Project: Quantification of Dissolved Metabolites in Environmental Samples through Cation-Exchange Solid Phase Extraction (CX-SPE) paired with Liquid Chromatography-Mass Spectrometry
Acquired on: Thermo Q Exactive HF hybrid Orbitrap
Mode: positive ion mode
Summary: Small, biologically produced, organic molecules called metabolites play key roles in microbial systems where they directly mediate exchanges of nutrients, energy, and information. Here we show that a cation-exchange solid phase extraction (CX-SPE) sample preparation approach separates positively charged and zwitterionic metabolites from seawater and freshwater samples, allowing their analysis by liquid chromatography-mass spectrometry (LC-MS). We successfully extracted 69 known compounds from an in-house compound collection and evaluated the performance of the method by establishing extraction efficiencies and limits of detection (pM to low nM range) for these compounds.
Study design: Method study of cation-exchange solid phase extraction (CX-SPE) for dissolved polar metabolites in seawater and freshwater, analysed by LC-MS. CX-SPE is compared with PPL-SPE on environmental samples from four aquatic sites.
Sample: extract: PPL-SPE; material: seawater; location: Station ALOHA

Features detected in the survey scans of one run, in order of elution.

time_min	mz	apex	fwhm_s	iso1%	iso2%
2.82	256.059	4.0e4	106	-	-
2.82	131.163	2.7e4	28	-	-
2.82	119.086	2.3e4	46	-	-
2.82	94.046	2.1e4	14	-	-
2.82	108.056	2.0e4	23	-	-
2.84	458.025	1.3e5	12	-	-
2.84	149.014	7.1e4	10	-	-
2.84	398.994	6.7e4	10	-	-
2.84	464.993	6.1e4	7	-	-
2.84	500.922	6.1e4	6	-	-
2.84	502.920	6.1e4	6	-	-
2.84	416.020	5.5e4	14	-	-
2.84	357.967	5.4e4	11	-	-
2.84	466.990	5.1e4	9	-	-
2.84	384.978	4.5e4	15	-	-
2.84	418.018	3.3e4	7	-	-
2.84	151.012	3.3e4	9	-	-
2.84	443.032	2.8e4	7	-	-
2.84	517.949	2.7e4	4	-	-
2.84	198.185	2.3e4	11	-	-
2.84	339.921	2.3e4	7	-	-
2.84	234.185	2.3e4	16	-	-
2.84	180.159	2.1e4	5	-	-
2.84	344.228	2.1e4	9	-	-
2.84	121.966	2.0e4	6	-	-
2.85	252.940	1.3e5	7	-	-
2.85	355.934	1.2e5	14	-	-
2.85	179.035	9.9e4	10	-	-
2.85	399.972	7.9e4	12	-	-
2.85	372.961	7.2e4	13	-	-
2.85	237.911	4.8e4	7	-	-
2.85	680.995	4.4e4	20	-	-
2.85	181.033	4.4e4	12	-	-
2.85	620.943	3.9e4	12	-	-
2.85	442.869	2.9e4	5	-	-
2.85	121.029	2.5e4	45	-	-
2.87	678.996	9.0e4	13	-	-
2.87	66.035	7.0e4	417	-	-
2.87	103.956	4.9e4	13	-	-
2.87	189.019	3.7e4	13	-	-
2.87	447.161	2.9e4	49	-	-
2.88	229.199	2.9e4	23	-	-
2.88	255.207	2.4e4	8	-	-
2.88	202.217	2.1e4	15	-	-
2.88	85.040	1.8e4	4	-	-
2.90	108.081	2.5e4	15	-	-
2.90	105.070	2.3e4	10	-	-
2.91	298.176	1.9e4	4	-	-
2.93	132.056	3.1e4	10	-	-
2.93	288.144	2.9e4	143	-	-
2.93	449.337	2.7e4	28	-	-
2.95	269.035	1.1e5	251	-	-
2.95	316.175	2.8e4	50	-	-
2.95	283.129	2.6e4	8	-	-
2.95	224.100	2.5e4	23	-	-
2.95	410.183	2.5e4	16	-	-
2.95	109.101	2.4e4	9	-	-
2.95	312.144	1.9e4	14	-	-
2.96	243.149	2.5e4	40	-	-
2.98	103.087	8.3e4	4	-	-
2.98	251.139	2.1e4	25	-	-
2.98	151.032	2.0e4	11	-	-
2.99	407.050	2.7e4	66	-	-
2.99	300.144	2.1e4	7	-	-
2.99	251.985	2.1e4	9	-	-
2.99	235.108	2.1e4	12	-	-
2.99	249.133	2.1e4	7	-	-
2.99	388.196	2.0e4	13	-	-
2.99	82.066	1.9e4	7	-	-
3.01	262.144	3.2e4	31	-	-
3.01	319.198	3.0e4	26	-	-
3.01	227.103	2.0e4	10	-	-
3.01	109.065	2.0e4	11	-	-
3.01	294.134	1.8e4	6	-	-
3.02	160.097	1.3e5	31	-	-
3.02	69.045	1.0e5	18	-	-
3.02	295.129	2.7e4	96	-	-
3.02	140.986	2.5e4	88	-	-
3.02	126.055	2.5e4	33	-	-
3.02	344.228	2.1e4	12	-	-
3.02	210.185	2.1e4	8	-	-
3.02	302.181	2.0e4	11	-	-
3.06	208.118	4.6e4	42	-	-
3.06	179.118	2.2e4	32	-	-
3.06	271.129	2.1e4	8	-	-
3.07	167.093	4.3e4	35	-	-
3.07	410.374	2.3e4	7	-	-
3.07	245.113	2.0e4	6	-	-
3.09	284.197	4.7e4	243	-	-
3.09	123.048	4.5e4	21	-	-
3.09	484.058	2.9e4	117	-	-
3.09	200.092	1.8e4	7	-	-
3.09	181.033	1.8e4	7	-	-
3.09	139.075	1.8e4	7	-	-
3.10	131.075	7.5e4	13	-	-
3.10	680.480	3.0e4	64	-	-
3.10	236.081	2.8e4	18	-	-
3.10	113.060	2.6e4	77	-	-
3.10	302.138	2.1e4	8	-	-
3.10	262.129	1.8e4	5	-	-
3.12	285.181	6.1e4	216	-	-
3.12	244.133	2.9e4	11	-	-
3.12	251.055	2.5e4	39	-	-
3.12	280.121	2.3e4	17	-	-
3.12	168.096	2.1e4	8	-	-
3.12	149.060	2.0e4	34	-	-
3.12	320.170	1.8e4	14	-	-
3.13	175.039	8.5e4	12	-	-
3.13	120.056	4.5e4	22	-	-
3.13	224.092	2.7e4	93	-	-
3.13	540.535	2.7e4	33	-	-
3.13	261.122	2.2e4	13	-	-
3.13	438.179	1.9e4	7	-	-
3.13	226.211	1.7e4	7	-	-
3.15	141.066	2.7e4	20	-	-
3.15	140.107	2.1e4	6	-	-
3.15	391.189	2.1e4	5	-	-
3.15	217.107	1.8e4	4	-	-
3.15	172.133	1.8e4	9	-	-
3.17	126.055	1.9e4	9	-	-
3.18	216.066	2.6e4	16	-	-
3.18	195.088	2.6e4	55	-	-
3.18	298.176	2.4e4	55	-	-
3.18	276.144	2.4e4	8	-	-
3.18	164.107	2.3e4	5	-	-
3.18	109.102	2.2e4	6	-	-
3.18	146.081	2.2e4	10	-	-
3.18	209.092	2.0e4	13	-	-
3.20	270.155	1.4e5	10	-	-
3.20	213.094	1.1e5	9	-	-
3.20	298.186	6.2e4	20	-	-
3.20	80.948	5.2e4	118	-	-
3.20	235.118	3.7e4	28	-	-
3.20	259.165	3.3e4	85	-	-
3.20	207.124	3.2e4	40	-	-
3.20	238.108	2.7e4	189	-	-
3.20	148.097	2.6e4	17	-	-
3.20	300.144	2.5e4	6	-	-
3.20	279.134	2.5e4	38	-	-
3.20	105.070	2.3e4	44	-	-
3.20	105.037	2.3e4	16	-	-
3.20	430.264	2.2e4	14	-	-
3.20	271.116	2.2e4	26	-	-
3.20	386.181	2.0e4	9	-	-
3.20	227.103	2.0e4	42	-	-
3.21	265.118	2.3e4	9	-	-
3.21	180.113	1.8e4	8	-	-
3.23	91.095	2.1e4	8	-	-
3.23	102.055	2.0e4	15	-	-
3.23	151.032	1.8e4	6	-	-
3.23	317.171	1.6e4	9	-	-
3.24	181.107	4.2e4	36	-	-
3.24	212.899	2.7e4	13	-	-
3.24	211.296	2.6e4	18	-	-
3.24	410.182	2.6e4	20	-	-
3.24	67.030	2.5e4	15	-	-
3.24	311.160	2.3e4	14	-	-
3.24	251.139	2.1e4	8	-	-
3.24	358.234	2.0e4	13	-	-
3.26	197.092	2.8e4	40	-	-
3.26	252.048	2.6e4	38	-	-
3.26	207.113	2.3e4	24	-	-
3.26	132.056	2.1e4	27	-	-
3.26	205.975	2.1e4	8	-	-
3.26	185.092	2.1e4	8	-	-
3.26	302.181	1.8e4	6	-	-
3.28	370.186	2.9e4	74	-	-
3.28	203.977	2.1e4	5	-	-
3.29	186.222	4.2e4	85	-	-
3.29	297.145	2.5e4	73	-	-
3.29	318.170	2.4e4	30	-	-
3.29	245.150	1.9e4	9	-	-
3.31	240.179	1.0e5	35	-	-
3.31	166.050	4.8e4	10	-	-
3.31	204.124	2.7e4	33	-	-
3.31	262.129	2.2e4	8	-	-
3.31	322.150	2.0e4	15	-	-
3.31	210.185	1.9e4	13	-	-
3.32	96.056	7.9e4	20	-	-
3.32	107.061	6.5e4	38	-	-
3.32	210.149	3.6e4	55	-	-
3.32	241.119	3.3e4	8	-	-
3.32	339.264	3.1e4	255	-	-
3.32	144.081	2.9e4	22	-	-
3.32	97.051	2.9e4	6	-	-
3.32	134.097	2.6e4	6	-	-
3.32	289.139	2.6e4	129	-	-
3.32	194.129	2.3e4	16	-	-
3.32	663.453	2.2e4	18	-	-
3.32	708.512	2.1e4	9	-	-
3.34	112.062	8.5e4	15	-	-
3.34	190.050	7.4e4	316	-	-
3.34	126.078	4.0e4	39	-	-
3.34	123.055	3.6e4	20	-	-
3.34	325.139	2.5e4	40	-	-
3.34	263.139	2.3e4	8	-	-
3.34	145.076	2.3e4	17	-	-
3.34	180.160	1.9e4	8	-	-
3.34	100.087	1.8e4	6	-	-
3.34	82.066	1.8e4	6	-	-
3.34	283.165	1.7e4	14	-	-
3.35	240.143	3.1e4	71	-	-
3.35	209.129	2.8e4	112	-	-
3.35	218.211	2.6e4	8	-	-
3.35	105.074	2.4e4	56	-	-
3.35	91.042	2.2e4	61	-	-
3.35	158.190	2.1e4	7	-	-
3.35	161.096	1.7e4	7	-	-
3.37	140.054	3.4e4	50	-	-
3.37	84.081	3.2e4	194	-	-
3.37	236.081	2.7e4	8	-	-
3.37	244.133	2.4e4	14	-	-
3.37	236.128	2.2e4	25	-	-
3.37	108.045	2.1e4	12	-	-
3.39	140.107	2.3e4	12	-	-
3.39	144.928	2.1e4	12	-	-
3.39	172.153	2.0e4	16	-	-
3.40	144.138	6.1e4	38	-	-
3.40	141.102	1.7e4	10	-	-
3.43	124.039	3.7e4	56	-	-
3.43	184.097	2.7e4	71	-	-
3.43	512.504	2.7e4	49	-	-
3.43	230.103	2.2e4	9	-	-
3.43	149.060	2.1e4	16	-	-
3.43	149.071	2.1e4	8	-	-
3.43	493.327	2.0e4	9	-	-
3.43	163.123	1.8e4	6	-	-
3.45	93.045	1.3e5	56	-	-
3.45	474.269	6.1e4	375	-	-
3.45	220.169	2.5e4	25	-	-
3.45	315.156	2.5e4	37	-	-
3.46	150.113	4.1e4	25	-	-
3.46	217.118	3.2e4	59	-	-
3.46	86.097	2.5e4	24	-	-
3.46	245.078	2.4e4	9	-	-
3.46	164.107	2.2e4	11	-	-
3.46	185.092	2.2e4	6	-	-
3.46	422.203	2.0e4	14	-	-
3.48	137.082	2.6e4	15	-	-
3.48	438.179	2.5e4	26	-	-
3.48	252.049	2.4e4	9	-	-
3.48	174.185	2.4e4	8	-	-
3.48	67.030	2.1e4	7	-	-
3.48	217.107	1.9e4	18	-	-
3.48	234.185	1.9e4	8	-	-
3.49	261.095	3.2e4	30	-	-
3.49	243.149	2.7e4	15	-	-
3.49	318.300	2.3e4	49	-	-
3.49	464.993	1.9e4	13	-	-
3.49	168.065	1.9e4	12	-	-
3.51	283.128	2.7e4	18	-	-
3.51	241.118	2.7e4	44	-	-
3.51	178.086	2.6e4	47	-	-
3.51	124.112	2.5e4	38	-	-
3.51	108.056	2.2e4	27	-	-
3.51	151.032	2.2e4	30	-	-
3.51	119.086	2.1e4	36	-	-
3.51	271.116	2.0e4	6	-	-
3.51	167.118	1.9e4	9	-	-
3.51	330.155	1.8e4	6	-	-
3.53	213.094	1.0e5	22	-	-
3.53	89.060	2.8e4	132	-	-
3.53	262.129	2.8e4	15	-	-
3.53	108.081	2.3e4	32	-	-
3.54	131.163	3.1e4	32	-	-
3.54	221.129	2.4e4	43	-	-
3.54	210.185	2.1e4	12	-	-
3.56	261.144	8.9e4	45	-	-
3.56	247.166	2.4e4	8	-	-
3.56	91.095	2.4e4	32	-	-
3.56	218.211	2.4e4	12	-	-
3.56	251.139	2.3e4	28	-	-
3.57	109.101	2.4e4	28	-	-
3.57	100.087	1.9e4	14	-	-
3.59	479.118	1.2e5	15	18	-
3.59	125.079	6.8e4	18	-	-
3.59	211.296	2.5e4	16	-	-
3.59	235.108	2.3e4	26	-	-
3.59	406.056	2.1e4	22	-	-
3.60	170.100	1.3e5	24	-	-
3.60	97.084	4.6e4	17	-	-
3.60	243.134	3.2e4	51	-	-
3.60	540.535	2.9e4	159	-	-
3.60	170.078	2.6e4	5	-	-
3.60	149.014	2.1e4	7	-	-
3.60	172.153	2.1e4	5	-	-
3.60	200.128	1.9e4	9	-	-
3.60	130.005	1.6e4	8	-	-
3.62	436.343	2.2e4	8	-	-
3.62	318.155	2.0e4	5	-	-
3.62	300.144	2.0e4	17	-	-
3.64	121.076	2.3e4	11	-	-
3.64	145.076	2.0e4	13	-	-
3.64	398.994	1.9e4	4	-	-
3.65	281.186	3.0e4	71	-	-
3.65	255.134	2.7e4	39	-	-
3.65	85.040	2.7e4	33	-	-
3.65	195.088	2.2e4	12	-	-
3.67	141.066	2.7e4	33	-	-
3.67	184.043	2.5e4	14	-	-
3.67	192.123	2.5e4	12	-	-
3.67	227.183	2.2e4	7	-	-
3.68	245.113	3.1e4	51	-	-
3.68	67.030	2.6e4	175	-	-
3.68	84.045	2.6e4	43	-	-
3.68	411.260	2.4e4	68	-	-
3.68	386.238	2.3e4	12	-	-
3.68	146.081	2.1e4	11	-	-
3.68	506.205	1.8e4	11	-	-
3.70	154.080	1.3e5	11	-	-
3.70	265.118	3.1e4	85	-	-
3.70	410.182	2.7e4	28	-	-
3.70	388.196	2.6e4	42	-	-
3.70	163.123	2.2e4	14	-	-
3.70	289.176	1.8e4	15	-	-
3.71	174.033	2.2e4	8	-	-
3.71	186.076	1.9e4	15	-	-
3.71	312.144	1.8e4	4	-	-
3.71	330.155	1.7e4	8	-	-
3.73	126.055	2.8e4	56	-	-
3.73	174.106	2.8e4	7	-	-
3.73	180.088	2.4e4	15	-	-
3.73	185.092	2.2e4	17	-	-
3.73	150.091	2.1e4	24	-	-
3.73	86.097	1.7e4	8	-	-
3.73	320.171	1.6e4	7	-	-
3.75	173.100	8.4e4	9	-	-
3.75	204.124	2.7e4	11	-	-
3.75	78.956	2.2e4	10	-	-
3.75	111.081	2.0e4	13	-	-
3.75	141.102	2.0e4	12	-	-
3.76	326.160	2.2e4	9	-	-
3.78	339.345	1.1e5	268	-	-
3.78	126.078	3.0e4	12	-	-
3.78	143.118	2.5e4	31	-	-
3.78	82.049	2.5e4	24	-	-
3.78	493.327	1.9e4	8	-	-
3.78	311.123	1.9e4	8	-	-
3.79	229.097	8.4e4	9	-	-
3.79	288.290	5.0e4	306	-	-
3.79	297.049	3.9e4	153	-	-
3.79	220.118	3.2e4	82	-	-
3.79	226.122	2.6e4	24	-	-
3.79	224.100	2.6e4	26	-	-
3.79	219.113	2.3e4	35	-	-
3.79	245.079	2.2e4	27	-	-
3.79	177.113	2.2e4	12	-	-
3.79	87.045	2.1e4	16	-	-
3.79	256.264	2.1e4	27	-	-
3.79	262.129	2.1e4	9	-	-
3.79	320.134	1.9e4	19	-	-
3.81	154.086	8.9e4	42	-	-
3.81	231.084	3.0e4	26	-	-
3.81	192.115	3.0e4	29	-	-
3.81	191.092	2.6e4	18	-	-
3.81	267.155	2.4e4	7	-	-
3.81	220.169	2.2e4	12	-	-
3.81	172.153	1.8e4	10	-	-
3.82	208.170	3.1e4	220	-	-
3.82	197.092	2.4e4	12	-	-
3.82	371.229	2.3e4	34	-	-
3.84	213.094	9.5e4	10	-	-
3.84	170.081	2.3e4	20	-	-
3.84	258.279	2.2e4	12	-	-
3.84	247.166	2.1e4	7	-	-
3.84	214.180	2.0e4	5	-	-
3.86	341.104	7.7e4	215	-	-
3.86	291.134	3.4e4	55	-	-
3.86	198.185	3.1e4	226	-	-
3.86	173.092	2.9e4	16	-	-
3.86	266.139	2.0e4	23	-	-
3.86	215.139	1.8e4	10	-	-
3.87	226.128	1.0e5	19	-	-
3.87	110.097	7.7e4	5	-	-
3.87	196.133	3.2e4	9	-	-
3.87	222.134	2.8e4	7	-	-
3.87	158.096	2.4e4	59	-	-
3.87	131.082	2.0e4	9	-	-
3.87	311.160	2.0e4	15	-	-
3.87	411.260	1.9e4	22	-	-
3.87	168.102	1.8e4	15	-	-
3.89	518.318	5.1e4	15	-	-
3.89	93.034	3.0e4	361	-	-
3.89	152.107	2.9e4	8	-	-
3.89	149.060	2.4e4	17	-	-
3.89	123.055	2.2e4	5	-	-
3.89	155.082	2.1e4	5	-	-
3.89	94.046	2.1e4	9	-	-
3.89	390.189	2.0e4	7	-	-
3.89	223.144	1.9e4	5	-	-
3.90	121.029	2.7e4	47	-	-
3.90	212.164	2.1e4	9	-	-
3.90	121.076	1.7e4	5	-	-
3.92	456.281	7.8e4	12	-	-
3.92	145.097	5.8e4	25	-	-
3.92	315.301	4.3e4	20	-	-
3.92	144.175	3.4e4	5	-	-
3.92	335.145	2.9e4	9	-	-
3.92	182.118	2.6e4	64	-	-
3.92	562.343	2.6e4	12	-	-
